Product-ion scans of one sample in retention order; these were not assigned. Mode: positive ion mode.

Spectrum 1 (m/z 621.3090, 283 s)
215.1429 (I=1) 223.0516 (I=5) 241.0625 (I=1) 271.2027 (I=3) 279.1152 (I=6) 297.1244 (I=1) 335.1765 (I=5) 377.0898 (I=1) 397.0585 (I=3) 429.3765 (I=1) 433.1469 (I=2) 433.1722 (I=1) 453.1227 (I=8) 509.1837 (I=26) 526.2126 (I=2) 556.2675 (I=1) 561.3513 (I=1) 565.2518 (I=17) 621.3058 (I=100)

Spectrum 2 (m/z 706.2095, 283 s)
223.0643 (I=6) 224.0718 (I=5) 225.0597 (I=7) 269.0016 (I=6) 283.0493 (I=6) 299.0796 (I=6) 343.0186 (I=9) 344.0120 (I=4) 355.0706 (I=4) 356.0658 (I=4) 357.0675 (I=25) 358.0669 (I=10) 359.0657 (I=10) 371.1045 (I=4) 372.1086 (I=7) 373.0974 (I=21) 374.1047 (I=11) 375.0953 (I=8) 430.0883 (I=4) 431.0849 (I=15) 432.0882 (I=8) 433.0831 (I=11) 447.1185 (I=18) 448.1152 (I=6) 449.1117 (I=11) 523.1400 (I=5) 671.1799 (I=12) 706.2139 (I=100)

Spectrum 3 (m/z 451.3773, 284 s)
57.0737 (I=5) 59.0640 (I=6) 71.0883 (I=4) 85.1032 (I=4) 151.0755 (I=11) 165.0931 (I=19) 177.0911 (I=12) 191.1095 (I=4) 193.1241 (I=4) 195.0999 (I=8) 205.1234 (I=7) 223.1313 (I=5) 233.1516 (I=4) 243.1722 (I=4) 251.1625 (I=4) 265.1829 (I=10) 275.2031 (I=8) 279.1947 (I=7) 293.2083 (I=6) 307.2245 (I=9) 321.2428 (I=12) 335.2542 (I=6) 335.2655 (I=6) 352.1822 (I=4) 373.2990 (I=5) 391.3174 (I=23) 409.3344 (I=5) 451.3783 (I=100)

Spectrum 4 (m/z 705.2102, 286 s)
223.0627 (I=6) 224.0693 (I=4) 268.9992 (I=5) 281.0475 (I=8) 283.0429 (I=5) 341.0226 (I=5) 342.0169 (I=11) 344.0165 (I=11) 355.0699 (I=12) 356.0774 (I=6) 357.0725 (I=11) 358.0653 (I=16) 371.0973 (I=17) 372.1091 (I=26) 373.0961 (I=17) 374.0998 (I=16) 429.0953 (I=10) 431.0837 (I=15) 432.0849 (I=15) 445.1126 (I=6) 446.1079 (I=6) 446.1252 (I=6) 447.1137 (I=5) 447.1303 (I=6) 448.1114 (I=10) 448.1292 (I=7) 670.1602 (I=7) 705.2151 (I=100)

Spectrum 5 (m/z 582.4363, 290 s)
59.0622 (I=2) 88.0764 (I=23) 88.1143 (I=12) 89.0055 (I=1) 100.1138 (I=2) 381.3346 (I=2) 483.3123 (I=1) 547.5253 (I=1) 564.5080 (I=1) 582.4349 (I=100)

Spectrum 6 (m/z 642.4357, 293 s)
105.0706 (I=12) 129.0545 (I=1) 385.2945 (I=6) 505.3508 (I=7) 519.3328 (I=3) 607.4031 (I=2) 625.4081 (I=100) 642.4314 (I=54)

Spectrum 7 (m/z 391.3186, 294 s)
57.0729 (I=2) 71.0875 (I=3) 113.1352 (I=2) 121.0288 (I=2) 149.0238 (I=100) 167.0342 (I=13) 261.1483 (I=2) 279.1595 (I=7)

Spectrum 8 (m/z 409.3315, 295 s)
57.0720 (I=5) 71.0874 (I=4) 85.1025 (I=4) 127.0880 (I=4) 127.1485 (I=6) 149.0233 (I=29) 150.0256 (I=22) 151.0749 (I=9) 163.0745 (I=4) 165.0888 (I=9) 167.0386 (I=4) 175.1093 (I=4) 177.0914 (I=8) 179.1047 (I=4) 191.1105 (I=10) 205.1198 (I=7) 219.1437 (I=8) 229.1554 (I=6) 247.1742 (I=4) 265.1788 (I=4) 280.1629 (I=8) 293.2090 (I=10) 307.2334 (I=4) 326.1343 (I=4) 326.2210 (I=4) 391.3282 (I=15) 392.2860 (I=52) 409.3331 (I=100)

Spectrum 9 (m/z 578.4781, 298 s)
100.1135 (I=28) 133.1049 (I=2) 245.2306 (I=2) 263.2323 (I=2) 279.2451 (I=2) 321.2850 (I=3) 415.3451 (I=2) 417.3639 (I=2) 427.3710 (I=2) 429.3810 (I=2) 431.3850 (I=5) 435.3446 (I=4) 459.4085 (I=2) 461.3554 (I=3) 479.2132 (I=6) 479.3756 (I=11) 495.2594 (I=2) 507.4642 (I=2) 509.2303 (I=4) 518.3238 (I=2) 518.3463 (I=10) 525.4622 (I=12) 525.4843 (I=6) 527.2310 (I=4) 543.4761 (I=50) 560.4688 (I=2) 561.4835 (I=78) 578.4832 (I=100)

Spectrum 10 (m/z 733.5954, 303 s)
184.0735 (I=29) 657.5330 (I=1) 675.5422 (I=100) 733.5946 (I=17)

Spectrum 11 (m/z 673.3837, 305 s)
100.1068 (I=9) 184.0729 (I=100) 416.0378 (I=27) 574.4059 (I=42) 673.3865 (I=80)

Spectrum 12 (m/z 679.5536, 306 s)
59.0625 (I=1) 126.9943 (I=1) 184.0722 (I=21) 185.0771 (I=8) 186.0783 (I=10) 187.0779 (I=3) 302.1441 (I=1) 619.1949 (I=2) 675.5320 (I=2) 677.5462 (I=1) 679.5492 (I=100)

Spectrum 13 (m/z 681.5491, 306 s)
468.4849 (I=2) 474.4670 (I=2) 492.4758 (I=1) 498.4823 (I=13) 622.4795 (I=23) 681.5482 (I=100)

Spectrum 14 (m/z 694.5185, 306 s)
184.0749 (I=1) 236.2312 (I=1) 280.2631 (I=2) 357.2422 (I=1) 474.4657 (I=8) 492.4754 (I=8) 579.5343 (I=24) 610.3709 (I=1) 636.5040 (I=1) 654.4211 (I=3) 664.9788 (I=9) 665.4987 (I=1) 692.2963 (I=2) 694.5150 (I=100)

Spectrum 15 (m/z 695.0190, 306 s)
236.2388 (I=1) 280.2644 (I=1) 346.0143 (I=2) 448.7796 (I=2) 474.4638 (I=7) 475.4593 (I=5) 475.4821 (I=2) 492.4782 (I=4) 492.5092 (I=1) 493.4729 (I=3) 579.5189 (I=1) 579.5427 (I=3) 580.5345 (I=1) 603.4863 (I=1) 610.3936 (I=1) 654.4327 (I=5) 655.4422 (I=1) 664.9874 (I=2) 665.4805 (I=4) 665.4953 (I=1) 695.0170 (I=100)

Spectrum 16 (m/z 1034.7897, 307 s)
514.4547 (I=4) 638.4159 (I=2) 638.4519 (I=13) 638.4905 (I=3) 697.5264 (I=100) 698.5054 (I=2) 698.5262 (I=5) 1034.7844 (I=62)

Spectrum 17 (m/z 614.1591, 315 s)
207.0318 (I=11) 208.0328 (I=3) 209.0286 (I=7) 223.0645 (I=19) 224.0640 (I=5) 225.0611 (I=11) 265.0220 (I=1) 267.0028 (I=5) 267.9995 (I=1) 268.9974 (I=3) 281.0510 (I=53) 282.0515 (I=24) 283.0482 (I=48) 297.0821 (I=31) 298.0820 (I=14) 299.0798 (I=31) 300.0599 (I=2) 301.0599 (I=4) 355.0693 (I=35) 356.0712 (I=21) 357.0669 (I=60) 371.0978 (I=1) 373.0927 (I=6) 374.0808 (I=1) 375.0786 (I=4) 555.1642 (I=1) 597.1319 (I=32) 614.1620 (I=100)

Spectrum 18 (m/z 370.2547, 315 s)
67.0560 (I=1) 83.0930 (I=2) 88.1148 (I=2) 94.0707 (I=2) 100.1137 (I=4) 118.9164 (I=2) 136.9325 (I=1) 162.9470 (I=33) 162.9729 (I=2) 184.0783 (I=1) 222.0224 (I=10) 236.2285 (I=3) 262.2564 (I=19) 271.1731 (I=2) 294.2005 (I=3) 294.2227 (I=1) 310.1855 (I=2) 311.1831 (I=2) 353.2180 (I=1) 361.2535 (I=34) 370.2564 (I=100)

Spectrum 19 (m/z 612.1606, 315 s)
73.0494 (I=1) 191.0041 (I=3) 207.0308 (I=15) 223.0644 (I=25) 265.0143 (I=1) 266.9967 (I=8) 280.1679 (I=2) 281.0509 (I=97) 296.1833 (I=1) 297.0828 (I=49) 299.0578 (I=7) 299.0736 (I=1) 353.9492 (I=1) 355.0682 (I=100) 371.0965 (I=7) 373.0837 (I=10) 505.0728 (I=1) 595.0964 (I=1) 595.1371 (I=20) 612.1636 (I=90)

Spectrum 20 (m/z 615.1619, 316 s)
207.0318 (I=12) 223.0617 (I=10) 223.0778 (I=1) 224.0661 (I=21) 225.0612 (I=4) 281.0498 (I=42) 282.0562 (I=30) 283.0493 (I=34) 284.0508 (I=38) 297.0857 (I=6) 298.0807 (I=21) 299.0540 (I=3) 299.0807 (I=15) 300.0703 (I=11) 300.1045 (I=3) 301.0588 (I=6) 355.0624 (I=20) 356.0687 (I=27) 356.0793 (I=5) 356.0882 (I=3) 357.0657 (I=19) 357.0831 (I=4) 357.0961 (I=5) 358.0703 (I=49) 374.0693 (I=5) 598.1353 (I=20) 615.1644 (I=100)

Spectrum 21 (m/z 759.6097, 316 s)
184.0736 (I=25) 683.5480 (I=1) 701.5584 (I=100) 759.6053 (I=21)

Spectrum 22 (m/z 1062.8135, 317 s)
184.0725 (I=10) 634.1642 (I=2) 664.4551 (I=4) 665.4540 (I=3) 699.5381 (I=7) 700.5370 (I=1) 701.5626 (I=69) 702.5838 (I=2) 723.5372 (I=71) 723.5807 (I=1) 723.5889 (I=2) 724.5074 (I=3) 724.5474 (I=21) 725.5433 (I=11) 945.6463 (I=5) 1062.8202 (I=100)

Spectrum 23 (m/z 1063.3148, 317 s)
184.0767 (I=15) 664.4459 (I=3) 664.4764 (I=10) 665.4702 (I=9) 699.5288 (I=3) 700.5034 (I=3) 701.5621 (I=77) 702.5583 (I=32) 702.6051 (I=2) 723.5441 (I=78) 724.5445 (I=34) 725.5469 (I=9) 804.5815 (I=4) 1063.3186 (I=100)

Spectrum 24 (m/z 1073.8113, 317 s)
540.4724 (I=3) 664.4669 (I=15) 723.5394 (I=100) 724.5455 (I=6) 1053.3718 (I=1) 1073.8170 (I=76)

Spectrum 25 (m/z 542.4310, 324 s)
114.0676 (I=38) 165.1009 (I=1) 208.9994 (I=3) 224.9996 (I=3) 225.0164 (I=7) 235.0211 (I=7) 253.0311 (I=4) 253.0441 (I=7) 447.1574 (I=1) 507.3288 (I=26) 507.3553 (I=5) 525.3480 (I=8) 542.4257 (I=100)

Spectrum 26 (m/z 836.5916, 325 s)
165.0859 (I=1) 184.0736 (I=10) 429.3720 (I=2) 651.5286 (I=1) 652.4877 (I=1) 777.4727 (I=1) 778.5361 (I=100) 818.6065 (I=2) 836.5849 (I=29)

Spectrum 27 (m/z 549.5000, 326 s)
100.1142 (I=90) 101.1146 (I=100) 102.1277 (I=9) 103.0863 (I=5) 317.0925 (I=25) 317.1103 (I=20) 430.3768 (I=72) 432.3611 (I=39) 450.2403 (I=30) 489.2480 (I=56)

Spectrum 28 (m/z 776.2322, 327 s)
73.0480 (I=1) 147.0657 (I=2) 149.0445 (I=1) 167.0545 (I=1) 184.0729 (I=1) 207.0326 (I=2) 221.0843 (I=2) 223.0628 (I=8) 266.9984 (I=8) 281.0508 (I=22) 297.0817 (I=8) 315.0945 (I=1) 324.9879 (I=1) 326.9635 (I=1) 341.0177 (I=20) 355.0698 (I=47) 371.1011 (I=53) 389.1122 (I=3) 415.0379 (I=4) 429.0886 (I=28) 445.1193 (I=30) 503.1061 (I=20) 519.1382 (I=8) 617.1796 (I=1) 725.1613 (I=1) 741.1937 (I=20) 773.7524 (I=1) 776.2304 (I=100)

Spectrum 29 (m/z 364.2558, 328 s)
84.0812 (I=2) 100.1068 (I=3) 162.9452 (I=23) 184.0656 (I=3) 197.1039 (I=2) 250.2525 (I=16) 281.1371 (I=4) 294.2080 (I=2) 355.2593 (I=7) 364.2594 (I=100)

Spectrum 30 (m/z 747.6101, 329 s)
184.0733 (I=46) 689.5609 (I=100) 729.5930 (I=3) 747.6041 (I=87)

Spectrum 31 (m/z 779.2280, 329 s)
184.0737 (I=11) 185.0781 (I=3) 225.0620 (I=2) 281.0505 (I=4) 283.0498 (I=4) 341.0179 (I=3) 342.0208 (I=4) 343.0198 (I=4) 344.0156 (I=4) 355.0679 (I=7) 356.0706 (I=8) 357.0755 (I=8) 358.0694 (I=5) 371.1008 (I=9) 372.1020 (I=7) 373.0996 (I=9) 374.0987 (I=7) 429.0928 (I=3) 431.0884 (I=3) 432.0832 (I=4) 446.1238 (I=6) 447.1168 (I=6) 448.1219 (I=6) 505.1049 (I=2) 506.1117 (I=4) 522.1294 (I=2) 744.1963 (I=14) 779.2300 (I=100)

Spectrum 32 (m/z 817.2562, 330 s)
59.0637 (I=10) 184.0724 (I=7) 185.0732 (I=1) 699.5344 (I=3) 730.5170 (I=12) 730.5411 (I=25) 752.5184 (I=1) 753.5506 (I=3) 759.5515 (I=2) 776.5220 (I=1) 817.2543 (I=100)

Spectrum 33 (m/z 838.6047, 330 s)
184.0727 (I=12) 753.5250 (I=3) 755.5394 (I=2) 780.5536 (I=100) 838.6031 (I=32)

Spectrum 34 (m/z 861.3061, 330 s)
83.0825 (I=1) 100.1128 (I=11) 101.1120 (I=1) 101.1203 (I=1) 184.0714 (I=3) 269.2322 (I=3) 519.5084 (I=3) 601.5201 (I=8) 730.5158 (I=1) 757.5291 (I=4) 776.5266 (I=24) 803.5258 (I=12) 803.5629 (I=3) 803.6589 (I=3) 817.5485 (I=8) 843.5945 (I=6) 861.3075 (I=100)

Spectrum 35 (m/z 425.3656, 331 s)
57.0722 (I=5) 71.0886 (I=11) 71.1014 (I=5) 85.1042 (I=6) 88.1193 (I=5) 100.1205 (I=6) 109.0661 (I=11) 127.0706 (I=5) 127.0763 (I=2) 127.1473 (I=14) 155.0683 (I=23) 165.0930 (I=1) 239.1499 (I=8) 240.1539 (I=3) 281.2112 (I=38) 299.2251 (I=4) 325.2845 (I=12) 326.1961 (I=5) 326.2700 (I=3) 326.2882 (I=6) 364.7550 (I=5) 365.2565 (I=3) 408.3429 (I=3) 425.3604 (I=100)

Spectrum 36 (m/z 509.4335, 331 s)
59.0646 (I=55) 100.1133 (I=9) 165.0921 (I=7) 223.1387 (I=17) 265.1187 (I=19) 409.3417 (I=23) 449.1614 (I=12) 451.3745 (I=100) 492.2669 (I=6)

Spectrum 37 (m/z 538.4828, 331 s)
81.0674 (I=1) 88.1139 (I=15) 100.1121 (I=6) 151.0721 (I=1) 184.0723 (I=1) 219.1425 (I=4) 251.1536 (I=2) 391.3195 (I=5) 451.3848 (I=19) 497.2868 (I=4) 503.4939 (I=2) 538.4855 (I=100)

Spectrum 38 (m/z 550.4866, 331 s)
57.0730 (I=3) 100.1132 (I=4) 127.1506 (I=2) 151.0724 (I=4) 155.0147 (I=3) 165.0920 (I=8) 177.0861 (I=2) 179.1098 (I=4) 237.1491 (I=6) 265.1857 (I=5) 293.2095 (I=6) 307.2232 (I=4) 307.2350 (I=2) 321.2396 (I=4) 327.3098 (I=2) 335.2549 (I=8) 373.3054 (I=7) 378.4095 (I=53) 391.3329 (I=13) 396.4205 (I=30) 409.3271 (I=24) 451.2682 (I=2) 451.3789 (I=100) 476.3818 (I=8) 476.4048 (I=3) 515.4081 (I=2) 515.4773 (I=6) 532.4120 (I=33)

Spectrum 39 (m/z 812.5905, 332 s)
184.0733 (I=13) 627.5237 (I=2) 754.5364 (I=100) 812.5895 (I=31)

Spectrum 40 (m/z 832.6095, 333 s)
184.0729 (I=100) 208.0006 (I=7) 222.0880 (I=7) 502.3275 (I=6) 537.3417 (I=6) 550.3552 (I=8) 563.3596 (I=17) 575.3140 (I=5) 592.3912 (I=6) 606.4117 (I=11) 607.4108 (I=18) 632.4398 (I=6) 636.4310 (I=6) 646.4294 (I=6) 647.4539 (I=28) 647.4919 (I=6) 676.4515 (I=17) 686.4822 (I=6) 687.4825 (I=89) 730.5327 (I=12) 731.5341 (I=29) 732.4730 (I=7) 732.5419 (I=13) 733.5540 (I=13) 750.5573 (I=8) 752.5264 (I=10) 774.5647 (I=100) 786.5671 (I=6)

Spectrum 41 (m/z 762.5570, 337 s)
184.0733 (I=14) 310.3094 (I=1) 311.3156 (I=1) 429.3761 (I=1) 579.4944 (I=1) 617.2001 (I=1) 621.4886 (I=13) 704.5193 (I=3) 704.5692 (I=2) 745.5565 (I=2) 762.5620 (I=100)

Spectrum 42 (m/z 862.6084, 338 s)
184.0731 (I=10) 516.2962 (I=1) 520.5074 (I=2) 538.5224 (I=1) 626.5226 (I=1) 802.5137 (I=1) 802.5436 (I=1) 804.5519 (I=100) 818.5323 (I=2) 844.6068 (I=2) 862.6017 (I=22)

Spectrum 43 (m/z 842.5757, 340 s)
184.0732 (I=15) 339.2927 (I=6) 389.2955 (I=4) 412.4089 (I=3) 435.1893 (I=8) 457.2287 (I=4) 502.3174 (I=3) 502.3374 (I=5) 516.3096 (I=7) 538.2729 (I=2) 565.5162 (I=4) 625.5134 (I=8) 626.5269 (I=7) 659.3862 (I=3) 659.4195 (I=3) 755.5502 (I=6) 756.5490 (I=8) 756.5761 (I=7) 771.5793 (I=5) 778.5370 (I=12) 782.5654 (I=3) 783.4463 (I=18) 783.4993 (I=7) 784.5724 (I=37) 784.6196 (I=4) 812.0020 (I=2) 825.5466 (I=8) 842.5658 (I=100)

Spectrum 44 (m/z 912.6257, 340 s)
184.0714 (I=8) 635.5413 (I=1) 756.5408 (I=2) 757.5600 (I=1) 854.5663 (I=100) 894.6299 (I=1) 912.6252 (I=27)

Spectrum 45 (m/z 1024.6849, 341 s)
236.2323 (I=2) 264.2680 (I=6) 282.2906 (I=1) 502.4968 (I=2) 504.5154 (I=3) 520.5084 (I=46) 538.5204 (I=12) 614.3076 (I=4) 640.3264 (I=2) 682.5423 (I=5) 756.5320 (I=2) 756.5709 (I=2) 778.5284 (I=7) 778.5533 (I=2) 779.5367 (I=2) 780.5360 (I=1) 781.5635 (I=2) 817.4002 (I=2) 844.6045 (I=13) 854.5331 (I=2) 862.6483 (I=2) 936.6023 (I=4) 980.5768 (I=2) 1006.6115 (I=2) 1006.6664 (I=57) 1007.5027 (I=2) 1007.5596 (I=2) 1024.6802 (I=100)

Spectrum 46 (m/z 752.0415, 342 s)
86.0966 (I=2) 146.9860 (I=2) 184.0742 (I=7) 542.4926 (I=17) 569.4445 (I=2) 573.4924 (I=6) 595.4676 (I=13) 666.4854 (I=29) 709.5577 (I=1) 719.4682 (I=23) 725.5526 (I=100) 726.5566 (I=4) 730.5416 (I=9) 752.0438 (I=27)

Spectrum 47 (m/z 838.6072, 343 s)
184.0728 (I=11) 780.5515 (I=100) 838.6029 (I=23)

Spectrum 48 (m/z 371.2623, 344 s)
59.0615 (I=1) 59.0701 (I=1) 79.0597 (I=2) 93.0712 (I=1) 101.0610 (I=3) 104.1050 (I=1) 118.9199 (I=1) 118.9288 (I=2) 129.0543 (I=4) 136.9295 (I=2) 162.9474 (I=36) 184.0867 (I=2) 222.0163 (I=10) 239.1415 (I=6) 259.1967 (I=1) 264.2685 (I=18) 274.2471 (I=3) 294.2091 (I=4) 354.1967 (I=2) 354.3765 (I=12) 362.2558 (I=24) 362.2820 (I=2) 371.2664 (I=100)

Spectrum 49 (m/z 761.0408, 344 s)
86.0995 (I=1) 124.9991 (I=1) 184.0714 (I=13) 185.0762 (I=4) 186.0836 (I=1) 313.2715 (I=1) 419.2629 (I=1) 444.2291 (I=1) 478.2622 (I=1) 478.3241 (I=4) 478.3471 (I=1) 502.5143 (I=1) 520.5001 (I=3) 520.5397 (I=1) 524.3106 (I=6) 597.4744 (I=2) 603.3775 (I=1) 609.9251 (I=2) 632.9263 (I=2) 682.4380 (I=4) 703.5726 (I=29) 703.6060 (I=2) 731.5150 (I=4) 761.0361 (I=100)

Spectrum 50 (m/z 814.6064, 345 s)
184.0737 (I=13) 756.5528 (I=100) 814.6041 (I=20)

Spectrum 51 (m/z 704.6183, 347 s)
86.0984 (I=4) 104.1084 (I=1) 125.0006 (I=9) 166.0633 (I=2) 184.0732 (I=100) 185.0758 (I=47) 503.5013 (I=1) 627.4937 (I=1) 686.5670 (I=17) 702.3290 (I=6)

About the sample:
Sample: method: reversed-phase LC-MS, positive mode, QTOF; run type: pooled QC
Dataset: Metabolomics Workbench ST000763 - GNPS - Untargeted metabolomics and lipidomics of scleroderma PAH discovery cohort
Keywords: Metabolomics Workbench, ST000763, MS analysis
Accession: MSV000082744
